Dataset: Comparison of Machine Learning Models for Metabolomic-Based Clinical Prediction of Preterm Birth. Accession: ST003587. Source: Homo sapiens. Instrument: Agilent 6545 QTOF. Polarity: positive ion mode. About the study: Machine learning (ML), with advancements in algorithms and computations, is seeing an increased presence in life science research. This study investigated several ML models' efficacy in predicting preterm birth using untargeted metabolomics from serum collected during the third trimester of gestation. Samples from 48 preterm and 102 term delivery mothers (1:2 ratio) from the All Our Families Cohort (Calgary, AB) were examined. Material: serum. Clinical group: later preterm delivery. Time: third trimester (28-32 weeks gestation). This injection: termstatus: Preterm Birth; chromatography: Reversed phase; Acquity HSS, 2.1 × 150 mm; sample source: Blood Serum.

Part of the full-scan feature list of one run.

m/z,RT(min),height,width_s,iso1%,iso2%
109.064,5.51,7.4e2,6,-,-
497.308,5.51,7.2e2,5,-,-
95.086,5.51,7.2e2,4,-,-
335.143,5.51,7.1e2,3,-,-
284.057,5.51,1.6e3,4,-,-
406.248,5.51,1.3e3,8,-,-
283.050,5.51,7.6e2,4,-,-
214.144,5.51,6.7e2,3,-,-
253.141,5.52,3.9e3,4,12,-
160.057,5.52,6.7e2,5,-,-
227.126,5.53,2.0e3,6,-,-
247.093,5.53,8.3e2,5,-,-
215.127,5.54,3.2e3,4,13,-
233.138,5.54,1.8e3,3,-,-
230.099,5.54,5.9e2,3,-,-
156.560,5.54,1.5e3,2,-,-
375.197,5.54,8.5e2,10,35,-
567.334,5.55,1.5e3,7,22,-
277.102,5.55,1.4e3,5,-,-
299.182,5.55,8.1e2,3,-,-
345.187,5.55,6.8e2,10,-,-
154.123,5.55,6.3e2,4,-,-
241.104,5.58,3.4e3,4,11,-
225.146,5.58,8.0e2,4,-,-
269.136,5.58,3.3e3,6,14,-
283.151,5.58,2.2e3,4,-,-
160.991,5.58,2.2e3,3,-,-
202.017,5.58,1.3e3,3,-,-
217.990,5.58,1.1e3,4,-,-
90.507,5.58,7.8e2,35,-,-
159.065,5.58,5.8e2,4,-,-
235.154,5.59,2.7e3,6,14,-
267.120,5.59,2.5e3,12,-,-
137.054,5.59,7.5e2,3,-,-
208.035,5.59,6.5e2,4,-,-
197.115,5.60,1.4e3,6,-,-
252.180,5.60,7.6e2,7,-,-
101.060,5.60,1.8e3,7,-,-
244.155,5.61,6.9e2,5,-,-
209.093,5.62,6.6e2,2,-,-
351.111,5.62,6.0e2,3,-,-
156.068,5.62,6.0e2,5,-,-
208.131,5.62,5.9e2,9,-,-
139.075,5.62,5.8e2,5,-,-
271.115,5.62,4.4e3,4,12,-
135.555,5.62,4.0e3,5,-,-
161.065,5.62,1.4e3,5,-,-
245.174,5.62,1.1e3,3,-,-
71.085,5.62,1.0e3,4,-,-
117.091,5.62,6.6e2,4,-,-
191.128,5.63,3.4e3,3,11,-
99.080,5.63,2.7e3,4,-,-
235.093,5.63,1.9e3,9,-,-
172.028,5.63,1.8e3,5,-,-
218.087,5.63,1.6e3,3,-,-
292.070,5.63,1.5e3,4,-,-
202.113,5.63,9.1e2,3,-,-
296.156,5.63,9.0e2,3,-,-
444.315,5.63,8.9e2,9,-,-
434.158,5.63,8.6e2,3,-,-
611.360,5.63,8.5e2,6,-,-
441.202,5.63,8.0e2,3,-,-
209.080,5.63,5.9e2,6,-,-
247.091,5.63,5.8e2,5,-,-
217.082,5.64,4.4e3,3,-,-
131.002,5.64,4.1e3,4,-,-
465.200,5.64,1.7e3,3,17,-
307.151,5.64,1.1e3,6,-,-
238.142,5.64,9.3e2,4,-,-
401.184,5.64,8.4e2,3,-,-
126.549,5.64,7.9e2,4,-,-
136.056,5.64,6.3e2,4,-,-
213.110,5.64,4.3e3,4,-,-
188.000,5.64,3.3e3,4,-,-
109.101,5.64,2.1e3,4,-,-
201.096,5.64,1.2e3,4,-,-
450.274,5.64,1.2e3,7,-,-
285.066,5.65,8.9e2,5,-,-
155.107,5.65,7.6e2,6,-,-
167.117,5.65,6.4e2,4,-,-
105.033,5.65,5.8e2,4,-,-
127.112,5.65,8.1e2,4,-,-
211.132,5.65,5.9e2,9,-,-
177.089,5.66,2.6e3,5,-,-
186.221,5.66,1.3e3,4,-,-
191.031,5.66,1.0e3,3,-,-
184.206,5.66,8.7e2,3,-,-
273.120,5.67,1.3e3,3,-,-
419.224,5.67,9.4e2,9,-,-
234.112,5.67,3.7e3,3,-,-
205.134,5.67,7.7e2,3,-,-
122.097,5.68,1.1e3,4,-,-
142.122,5.68,1.0e3,6,-,-
188.107,5.68,8.0e2,4,-,-
139.112,5.68,6.5e2,9,-,-
205.084,5.69,4.0e3,4,12,-
220.130,5.69,1.1e3,3,-,-
181.120,5.69,7.7e2,5,-,-
235.130,5.69,7.1e2,4,-,-
488.342,5.70,9.4e2,8,-,-
